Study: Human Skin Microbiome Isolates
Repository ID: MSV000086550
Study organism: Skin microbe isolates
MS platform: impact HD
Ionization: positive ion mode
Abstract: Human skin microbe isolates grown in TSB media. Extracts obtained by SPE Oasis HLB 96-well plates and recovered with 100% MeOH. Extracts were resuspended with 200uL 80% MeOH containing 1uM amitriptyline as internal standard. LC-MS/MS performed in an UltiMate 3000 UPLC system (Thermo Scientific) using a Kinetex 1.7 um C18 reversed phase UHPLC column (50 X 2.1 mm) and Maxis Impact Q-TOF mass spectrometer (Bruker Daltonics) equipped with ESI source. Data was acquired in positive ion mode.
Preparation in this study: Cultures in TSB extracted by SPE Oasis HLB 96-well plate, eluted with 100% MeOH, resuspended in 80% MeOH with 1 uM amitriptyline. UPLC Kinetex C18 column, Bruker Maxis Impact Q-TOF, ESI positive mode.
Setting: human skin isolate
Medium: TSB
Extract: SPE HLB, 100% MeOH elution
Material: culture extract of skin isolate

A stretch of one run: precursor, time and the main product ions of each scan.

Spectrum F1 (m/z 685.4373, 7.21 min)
- S (> 50 %): 685.4368
- W (≤ 15 %): 194.9862

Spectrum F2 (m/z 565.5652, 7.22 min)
- S (> 50 %): 282.2678 / 310.3005
- M (15–50 %): 281.2833 / 283.2696 / 299.2955 / 309.3171 / 311.3018 / 327.3276
- W (≤ 15 %): 284.2778 / 300.2952

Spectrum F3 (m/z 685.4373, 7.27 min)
- S (> 50 %): 685.4373
- W (≤ 15 %): 194.9854

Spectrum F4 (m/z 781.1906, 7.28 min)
- S (> 50 %): 781.1882
- W (≤ 15 %): 116.1193 / 122.0734 / 198.9580 / 299.0477 / 301.0475 / 355.0597 / 356.0588 / 357.0634 / 359.0230

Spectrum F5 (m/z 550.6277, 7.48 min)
- S (> 50 %): 550.6276
- W (≤ 15 %): 184.8695 / 191.0014 / 193.0653 / 209.0644 / 211.1243 / 298.3334 / 313.1670 / 321.1316 / 503.8195

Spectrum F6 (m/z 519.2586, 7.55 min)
- S (> 50 %): 519.2580
- W (≤ 15 %): 158.9461 / 184.8725 / 223.0757 / 516.4385 / 517.1995 / 517.3792

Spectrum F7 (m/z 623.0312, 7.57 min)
- S (> 50 %): 540.0027 / 623.0314
- M (15–50 %): 393.9634 / 413.9712 / 415.9644 / 455.9811 / 475.9888 / 477.9867 / 558.0139
- W (≤ 15 %): 331.9428

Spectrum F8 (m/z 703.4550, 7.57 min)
- S (> 50 %): 703.4560
- M (15–50 %): 194.9857 / 700.4197
- W (≤ 15 %): 158.9430 / 226.9356 / 240.9494 / 345.1530 / 509.4584 / 701.4261 / 701.5712

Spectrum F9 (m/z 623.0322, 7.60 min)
- S (> 50 %): 540.0038 / 623.0330
- M (15–50 %): 393.9648 / 413.9693 / 415.9644 / 455.9849 / 475.9908 / 477.9847 / 558.0135
- W (≤ 15 %): 541.0070

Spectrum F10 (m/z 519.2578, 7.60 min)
- S (> 50 %): 519.2563
- M (15–50 %): 517.3708
- W (≤ 15 %): 223.0779 / 516.3837 / 516.4388 / 517.2867 / 517.4172

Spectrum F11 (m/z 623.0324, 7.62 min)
- S (> 50 %): 540.0026 / 623.0315
- M (15–50 %): 393.9641 / 413.9715 / 455.9831 / 475.9892 / 477.9872 / 558.0145
- W (≤ 15 %): 331.9454 / 541.0056

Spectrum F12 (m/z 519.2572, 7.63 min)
- S (> 50 %): 519.2597
- M (15–50 %): 517.3695
- W (≤ 15 %): 90.9498 / 183.0441 / 343.2201 / 517.4593

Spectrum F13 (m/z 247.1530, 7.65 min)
- S (> 50 %): 124.0642
- M (15–50 %): 148.0660
- W (≤ 15 %): 83.0339 / 107.0362 / 125.0669 / 165.0941

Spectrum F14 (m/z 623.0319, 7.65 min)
- S (> 50 %): 540.0038 / 623.0292
- M (15–50 %): 393.9655 / 455.9845 / 475.9889 / 477.9870 / 558.0156
- W (≤ 15 %): 331.9440 / 413.9677 / 415.9666

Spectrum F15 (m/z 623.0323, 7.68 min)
- S (> 50 %): 540.0042 / 623.0313
- M (15–50 %): 393.9625 / 415.9657 / 455.9821 / 475.9899 / 477.9859 / 558.0134
- W (≤ 15 %): 413.9684 / 457.9779

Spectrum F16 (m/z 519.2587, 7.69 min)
- S (> 50 %): 519.2578
- W (≤ 15 %): 163.0528 / 516.2506 / 517.2603 / 517.3152 / 517.3678

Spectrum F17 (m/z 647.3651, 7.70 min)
- S (> 50 %): 647.3651
- W (≤ 15 %): 90.9497 / 158.9450 / 184.8719 / 200.9346 / 329.1544 / 347.1613 / 441.2899 / 645.3647 / 645.4968

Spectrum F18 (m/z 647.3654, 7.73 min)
- S (> 50 %): 647.3659
- W (≤ 15 %): 147.0958 / 200.9387 / 347.1678 / 441.2837 / 644.5289 / 644.5745 / 645.4373 / 645.4822 / 645.5342

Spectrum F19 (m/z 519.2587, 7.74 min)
- S (> 50 %): 519.2590
- M (15–50 %): 517.3718
- W (≤ 15 %): 79.9956 / 169.0274 / 172.9601 / 184.8701 / 417.2957 / 517.4470

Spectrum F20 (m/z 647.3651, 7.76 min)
- S (> 50 %): 647.3644
- W (≤ 15 %): 90.9503 / 172.9620 / 226.9342 / 240.9486 / 441.2846 / 519.2667 / 645.3289 / 645.4913 / 645.5424

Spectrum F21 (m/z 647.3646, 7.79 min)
- S (> 50 %): 647.3643
- W (≤ 15 %): 132.9656 / 172.9604 / 184.8708 / 226.9352 / 240.9533 / 291.1059 / 608.4200 / 609.4208 / 645.5043

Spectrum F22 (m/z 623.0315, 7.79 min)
- S (> 50 %): 540.0042 / 623.0295
- M (15–50 %): 393.9667 / 455.9848 / 475.9897 / 477.9862 / 558.0177
- W (≤ 15 %): 331.9455 / 413.9693 / 415.9664

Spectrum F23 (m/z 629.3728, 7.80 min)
- S (> 50 %): 629.3736
- W (≤ 15 %): 90.9498 / 158.9443 / 172.9611 / 200.9340 / 226.9386 / 371.1460 / 560.5092 / 571.4833 / 627.5356

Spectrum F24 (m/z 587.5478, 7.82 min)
- S (> 50 %): 587.5481
- M (15–50 %): 519.2573
- W (≤ 15 %): 90.9499 / 158.9447 / 226.9371 / 267.1070 / 520.2627 / 585.4084 / 585.4850 / 585.5247

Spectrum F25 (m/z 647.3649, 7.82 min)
- S (> 50 %): 647.3635
- M (15–50 %): 608.4236
- W (≤ 15 %): 90.9504 / 158.9463 / 172.9608 / 181.0617 / 441.2833 / 609.4194 / 645.5012 / 645.5585

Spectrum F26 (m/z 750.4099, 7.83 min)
- S (> 50 %): 709.3817 / 711.3821
- M (15–50 %): 710.3843 / 712.3814
- W (≤ 15 %): 88.0868 / 158.9427 / 226.9357 / 685.4370 / 713.3832 / 750.4083

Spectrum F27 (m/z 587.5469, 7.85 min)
- S (> 50 %): 587.5461
- M (15–50 %): 519.2559
- W (≤ 15 %): 175.0150 / 176.9947 / 226.9331 / 520.2638 / 584.8099 / 585.2922 / 585.4421 / 585.5201

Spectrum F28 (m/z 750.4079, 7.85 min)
- S (> 50 %): 709.3820 / 711.3809
- M (15–50 %): 710.3868 / 712.3865
- W (≤ 15 %): 88.0860 / 158.9434 / 198.9550 / 240.9544 / 685.4276 / 713.3878

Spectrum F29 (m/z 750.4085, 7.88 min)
- S (> 50 %): 709.3810 / 711.3802
- M (15–50 %): 710.3859 / 712.3831
- W (≤ 15 %): 88.0847 / 158.9438 / 226.9395 / 240.9557 / 685.4268 / 713.3910

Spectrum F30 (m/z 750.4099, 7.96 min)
- S (> 50 %): 709.3825 / 710.3846 / 711.3831
- M (15–50 %): 712.3830
- W (≤ 15 %): 88.0846 / 226.9360 / 685.4344 / 695.3505 / 713.3902 / 750.4053

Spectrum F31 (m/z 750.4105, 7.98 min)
- S (> 50 %): 709.3818 / 711.3817
- M (15–50 %): 710.3868 / 712.3846
- W (≤ 15 %): 88.0858 / 685.4355 / 693.3489 / 713.3832

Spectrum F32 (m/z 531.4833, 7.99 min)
- S (> 50 %): 531.4822
- W (≤ 15 %): 90.9517 / 158.9461 / 184.8717 / 195.0472 / 223.0827 / 235.1175 / 259.0796 / 529.2742 / 529.4492

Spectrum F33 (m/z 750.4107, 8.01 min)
- S (> 50 %): 709.3828 / 710.3865 / 711.3821
- M (15–50 %): 712.3855
- W (≤ 15 %): 88.0851 / 226.9357 / 685.4343 / 693.3485 / 713.3859

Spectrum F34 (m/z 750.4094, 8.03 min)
- S (> 50 %): 709.3829 / 710.3848 / 711.3820
- M (15–50 %): 712.3843
- W (≤ 15 %): 88.0857 / 226.9348 / 283.2477 / 311.2845 / 685.4339 / 713.3869

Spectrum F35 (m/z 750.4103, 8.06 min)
- S (> 50 %): 709.3829 / 711.3831
- M (15–50 %): 710.3848 / 712.3833
- W (≤ 15 %): 88.0854 / 226.9400 / 311.2812 / 685.4386 / 693.3511 / 713.3871

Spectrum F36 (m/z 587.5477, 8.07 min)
- S (> 50 %): 587.5486
- M (15–50 %): 519.2613 / 585.4465
- W (≤ 15 %): 134.9809 / 158.9447 / 184.8694 / 324.1404 / 437.1955 / 497.2698 / 520.2601

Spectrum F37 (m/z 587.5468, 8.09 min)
- S (> 50 %): 587.5455
- M (15–50 %): 519.2603 / 585.4476
- W (≤ 15 %): 90.9507 / 158.9432 / 216.9097 / 497.2784 / 520.2546 / 529.3724 / 585.5193

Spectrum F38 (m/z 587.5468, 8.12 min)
- S (> 50 %): 587.5480
- M (15–50 %): 519.2606 / 585.4453
- W (≤ 15 %): 90.9501 / 158.9431 / 200.9357 / 226.9377 / 520.2625 / 521.2649 / 585.5169

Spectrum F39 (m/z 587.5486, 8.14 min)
- S (> 50 %): 587.5487
- M (15–50 %): 519.2600 / 585.4467
- W (≤ 15 %): 90.9507 / 158.9458 / 172.9610 / 200.9343 / 226.9342 / 520.2618 / 529.3843

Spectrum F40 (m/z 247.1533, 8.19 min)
- S (> 50 %): 124.0639
- M (15–50 %): 148.0659
- W (≤ 15 %): 83.0343 / 107.0363 / 125.0650 / 165.0949 / 189.0987

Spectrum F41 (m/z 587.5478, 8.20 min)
- S (> 50 %): 587.5467
- M (15–50 %): 519.2601 / 520.2616 / 585.4482
- W (≤ 15 %): 104.9673 / 123.0188 / 132.9681 / 181.0646 / 529.3845 / 585.5300

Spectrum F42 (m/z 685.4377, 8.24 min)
- S (> 50 %): 685.4367
- W (≤ 15 %): 683.4218

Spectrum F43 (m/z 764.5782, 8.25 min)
- S (> 50 %): 102.1027
- M (15–50 %): 101.0455
- W (≤ 15 %): 103.1070 / 158.9450 / 197.0607 / 226.9362 / 362.9135 / 389.1097 / 686.4404 / 762.4412

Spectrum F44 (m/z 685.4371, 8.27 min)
- S (> 50 %): 685.4370

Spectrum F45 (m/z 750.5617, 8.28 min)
- S (> 50 %): 88.0854 / 685.4365
- M (15–50 %): 686.4368
- W (≤ 15 %): 89.0879 / 90.9494 / 158.9427 / 226.9327 / 687.4484 / 709.3801 / 710.3743

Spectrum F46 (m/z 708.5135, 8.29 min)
- S (> 50 %): 495.2631 / 551.3257 / 607.3905 / 663.4550
- M (15–50 %): 439.1971 / 496.2671 / 552.3292 / 608.3947 / 664.4565
- W (≤ 15 %): 440.2044

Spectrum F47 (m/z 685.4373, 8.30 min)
- S (> 50 %): 685.4368

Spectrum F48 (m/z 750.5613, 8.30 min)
- S (> 50 %): 88.0855 / 685.4366
- M (15–50 %): 686.4412
- W (≤ 15 %): 89.0887 / 158.9436 / 226.9347 / 240.9520 / 687.4421

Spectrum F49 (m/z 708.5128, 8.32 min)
- S (> 50 %): 495.2627 / 551.3250 / 607.3907 / 663.4516
- M (15–50 %): 439.1972 / 496.2658 / 552.3317 / 608.3960 / 664.4574
- W (≤ 15 %): 553.3334

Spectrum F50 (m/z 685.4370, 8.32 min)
- S (> 50 %): 685.4368

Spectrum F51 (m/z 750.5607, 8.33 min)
- S (> 50 %): 88.0853 / 685.4373
- M (15–50 %): 686.4406
- W (≤ 15 %): 89.0907 / 226.9361 / 687.4464 / 709.3769

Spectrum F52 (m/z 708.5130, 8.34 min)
- S (> 50 %): 495.2622 / 551.3265 / 607.3896 / 663.4547
- M (15–50 %): 439.1985 / 496.2670 / 552.3299 / 608.3956 / 664.4603
- W (≤ 15 %): 440.2003

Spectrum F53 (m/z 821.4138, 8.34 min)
- S (> 50 %): 685.4368 / 686.4396
- W (≤ 15 %): 687.4453

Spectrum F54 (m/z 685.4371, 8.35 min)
- S (> 50 %): 685.4370

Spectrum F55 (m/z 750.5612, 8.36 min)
- S (> 50 %): 88.0855 / 685.4362
- M (15–50 %): 686.4384
- W (≤ 15 %): 89.0896 / 226.9368 / 687.4461 / 703.4481 / 709.3737

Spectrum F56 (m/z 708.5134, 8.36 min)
- S (> 50 %): 495.2625 / 551.3270 / 607.3910 / 663.4534
- M (15–50 %): 439.2004 / 496.2649 / 552.3312 / 608.3951 / 664.4548
- W (≤ 15 %): 609.3986

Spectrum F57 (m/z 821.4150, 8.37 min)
- S (> 50 %): 685.4373 / 686.4404
- W (≤ 15 %): 687.4437 / 688.4467

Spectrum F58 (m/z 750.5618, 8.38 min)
- S (> 50 %): 88.0856 / 685.4363
- M (15–50 %): 686.4422
- W (≤ 15 %): 89.0881 / 687.4404

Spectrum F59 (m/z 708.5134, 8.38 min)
- S (> 50 %): 495.2626 / 551.3268 / 607.3891 / 663.4534
- M (15–50 %): 439.1971 / 496.2657 / 552.3300 / 608.3944 / 664.4604
- W (≤ 15 %): 609.3976

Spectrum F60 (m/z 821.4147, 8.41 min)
- S (> 50 %): 685.4376
- M (15–50 %): 686.4413
- W (≤ 15 %): 687.4431

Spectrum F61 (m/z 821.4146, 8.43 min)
- S (> 50 %): 685.4379
- M (15–50 %): 686.4412
- W (≤ 15 %): 687.4412 / 688.4460 / 703.4501

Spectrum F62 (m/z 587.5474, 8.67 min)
- S (> 50 %): 587.5462
- M (15–50 %): 519.2581 / 585.5340
- W (≤ 15 %): 90.9501 / 158.9446 / 193.0629 / 226.9394 / 240.9527 / 520.2625 / 585.4554

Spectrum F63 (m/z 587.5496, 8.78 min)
- S (> 50 %): 587.5486
- M (15–50 %): 519.2587 / 585.5318
- W (≤ 15 %): 90.9507 / 158.9441 / 315.1804 / 381.2132 / 497.2801 / 520.2651 / 585.4596

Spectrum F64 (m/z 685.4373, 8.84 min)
- S (> 50 %): 685.4375
- W (≤ 15 %): 683.6252

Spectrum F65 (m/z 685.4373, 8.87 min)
- S (> 50 %): 685.4368
- W (≤ 15 %): 226.9355

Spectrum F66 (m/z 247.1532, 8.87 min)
- S (> 50 %): 124.0641
- M (15–50 %): 148.0671
- W (≤ 15 %): 66.0051 / 107.0357 / 125.0679 / 165.0939 / 189.0970

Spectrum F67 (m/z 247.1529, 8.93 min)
- S (> 50 %): 124.0637
- M (15–50 %): 148.0666
- W (≤ 15 %): 107.0359 / 125.0664 / 149.0681 / 165.0944

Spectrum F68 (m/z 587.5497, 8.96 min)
- S (> 50 %): 587.5485
- M (15–50 %): 519.2595
- W (≤ 15 %): 90.9529 / 158.9440 / 172.9609 / 176.9948 / 520.2599 / 521.2851 / 585.3856 / 585.5341

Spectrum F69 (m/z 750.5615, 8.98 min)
- S (> 50 %): 88.0854
- M (15–50 %): 226.9380 / 240.9539 / 685.4370
- W (≤ 15 %): 89.0898 / 90.9516 / 158.9437 / 437.1846 / 686.4477 / 709.3834

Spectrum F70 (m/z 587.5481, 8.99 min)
- S (> 50 %): 519.2587 / 587.5469
- W (≤ 15 %): 90.9498 / 172.9603 / 315.1848 / 437.1928 / 497.2727 / 520.2585 / 585.4384 / 585.5323

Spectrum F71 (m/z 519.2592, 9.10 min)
- S (> 50 %): 519.2588
- W (≤ 15 %): 90.9512 / 104.9664 / 216.9053 / 240.9509 / 517.2378 / 517.3234 / 517.3712

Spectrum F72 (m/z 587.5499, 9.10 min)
- S (> 50 %): 587.5496
- M (15–50 %): 519.2632 / 520.2626 / 585.5282
- W (≤ 15 %): 90.9505 / 107.9455 / 158.9461 / 186.9768 / 200.9399 / 226.9372

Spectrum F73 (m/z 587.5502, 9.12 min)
- S (> 50 %): 587.5476
- M (15–50 %): 519.2587 / 585.5322
- W (≤ 15 %): 104.9669 / 158.9459 / 172.9600 / 184.8702 / 200.9352 / 520.2642 / 584.5515

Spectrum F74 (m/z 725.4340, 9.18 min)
- S (> 50 %): 198.9584 / 685.4391 / 686.4411 / 725.4351
- W (≤ 15 %): 158.9451 / 194.9892 / 200.9359 / 216.9691 / 226.9374 / 687.4449

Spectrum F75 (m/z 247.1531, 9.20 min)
- S (> 50 %): 124.0643
- M (15–50 %): 148.0659
- W (≤ 15 %): 83.0334 / 107.0352 / 125.0664 / 149.0676 / 165.0940

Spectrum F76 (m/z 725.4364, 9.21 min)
- S (> 50 %): 198.9579 / 725.4374
- M (15–50 %): 685.4368
- W (≤ 15 %): 200.9355 / 216.9683 / 240.9564 / 483.2041 / 497.2239 / 519.2585 / 686.4406

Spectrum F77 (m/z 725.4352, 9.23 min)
- S (> 50 %): 198.9571 / 725.4373
- M (15–50 %): 685.4348
- W (≤ 15 %): 200.9346 / 214.9521 / 216.9697 / 226.9364 / 475.2405 / 497.2213 / 686.4402

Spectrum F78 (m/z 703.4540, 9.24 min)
- S (> 50 %): 194.9857
- M (15–50 %): 226.9359 / 509.4530
- W (≤ 15 %): 158.9438 / 195.9901 / 200.9348 / 214.9513 / 240.9517 / 510.4570 / 703.4542

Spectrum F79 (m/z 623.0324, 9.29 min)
- S (> 50 %): 540.0035 / 623.0317
- M (15–50 %): 226.9358 / 393.9640 / 413.9717 / 475.9898 / 477.9852 / 558.0151
- W (≤ 15 %): 415.9666 / 455.9830

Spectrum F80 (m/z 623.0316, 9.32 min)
- S (> 50 %): 540.0036 / 623.0314
- M (15–50 %): 393.9644 / 415.9670 / 455.9821 / 475.9888 / 477.9847 / 558.0170
- W (≤ 15 %): 200.9346 / 331.9435

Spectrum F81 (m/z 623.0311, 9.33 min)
- S (> 50 %): 540.0038 / 623.0325
- M (15–50 %): 393.9650 / 413.9702 / 455.9828 / 475.9888 / 477.9850 / 558.0157
- W (≤ 15 %): 331.9444 / 415.9662

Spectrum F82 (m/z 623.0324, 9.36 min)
- S (> 50 %): 540.0039 / 623.0316
- M (15–50 %): 393.9640 / 413.9702 / 415.9662 / 455.9834 / 475.9899 / 477.9856 / 558.0153
- W (≤ 15 %): 331.9434

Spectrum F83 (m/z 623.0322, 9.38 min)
- S (> 50 %): 540.0052 / 623.0319
- M (15–50 %): 393.9649 / 413.9706 / 455.9838 / 475.9899 / 477.9852 / 558.0152
- W (≤ 15 %): 331.9445 / 415.9652

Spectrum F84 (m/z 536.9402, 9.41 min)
- S (> 50 %): 263.1265
- M (15–50 %): 70.0367 / 84.0532 / 129.0810 / 226.1403
- W (≤ 15 %): 120.0576 / 169.1139 / 217.1190 / 245.1172 / 264.1289

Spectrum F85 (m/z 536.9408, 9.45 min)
- S (> 50 %): 263.1261
- M (15–50 %): 70.0371 / 120.0573 / 129.0799 / 169.1127 / 226.1403 / 240.1198 / 264.1279 / 389.1755
- W (≤ 15 %): 258.1305

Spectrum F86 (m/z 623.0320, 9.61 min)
- S (> 50 %): 540.0036 / 623.0319
- M (15–50 %): 393.9646 / 413.9709 / 455.9825 / 475.9900 / 477.9854 / 558.0152
- W (≤ 15 %): 415.9666 / 541.0047

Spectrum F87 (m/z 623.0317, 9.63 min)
- S (> 50 %): 540.0041 / 623.0312
- M (15–50 %): 393.9628 / 455.9827 / 475.9895 / 477.9848 / 558.0144
- W (≤ 15 %): 331.9445 / 413.9717 / 415.9668

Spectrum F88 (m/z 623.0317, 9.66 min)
- S (> 50 %): 540.0034 / 623.0308
- M (15–50 %): 331.9448 / 393.9640 / 413.9698 / 455.9828 / 475.9897 / 477.9847 / 558.0143
- W (≤ 15 %): 415.9662

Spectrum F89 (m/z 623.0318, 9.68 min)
- S (> 50 %): 540.0036 / 623.0313
- M (15–50 %): 331.9450 / 393.9643 / 413.9711 / 455.9833 / 475.9896 / 477.9854 / 558.0155
- W (≤ 15 %): 415.9664

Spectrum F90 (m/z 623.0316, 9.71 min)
- S (> 50 %): 540.0035 / 623.0312
- M (15–50 %): 393.9638 / 413.9705 / 455.9831 / 475.9900 / 477.9855 / 558.0146
- W (≤ 15 %): 331.9445 / 415.9669

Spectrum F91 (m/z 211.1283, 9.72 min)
- S (> 50 %): 70.0362 / 98.0342 / 138.1059 / 154.0534 / 211.1286
- M (15–50 %): 86.0700 / 114.0679 / 122.9994 / 153.0441 / 183.1309

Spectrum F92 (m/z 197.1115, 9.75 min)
- S (> 50 %): 132.9357 / 150.9485 / 154.0532
- M (15–50 %): 70.0359 / 72.9086 / 98.0340 / 124.0894 / 124.9961 / 142.9319 / 169.1140

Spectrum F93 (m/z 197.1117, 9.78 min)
- S (> 50 %): 98.0346 / 98.9494 / 124.0895 / 132.9370 / 150.9488 / 154.0531
- M (15–50 %): 70.0361 / 72.9087 / 142.9317 / 153.0450

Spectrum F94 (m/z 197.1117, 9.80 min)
- S (> 50 %): 98.0343 / 132.9354 / 150.9485 / 154.0532
- M (15–50 %): 70.0364 / 72.9090 / 98.9500 / 124.0891 / 124.9955 / 197.1104

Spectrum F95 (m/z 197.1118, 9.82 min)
- S (> 50 %): 132.9369 / 150.9485 / 154.0528
- M (15–50 %): 70.0368 / 72.9083 / 98.0349 / 98.9492 / 124.0886 / 169.1132 / 197.1115

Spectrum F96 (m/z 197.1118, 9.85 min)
- S (> 50 %): 132.9362 / 150.9484 / 154.0537
- M (15–50 %): 70.0361 / 98.0337 / 98.9495 / 124.0889 / 124.9962 / 169.1145 / 197.1115
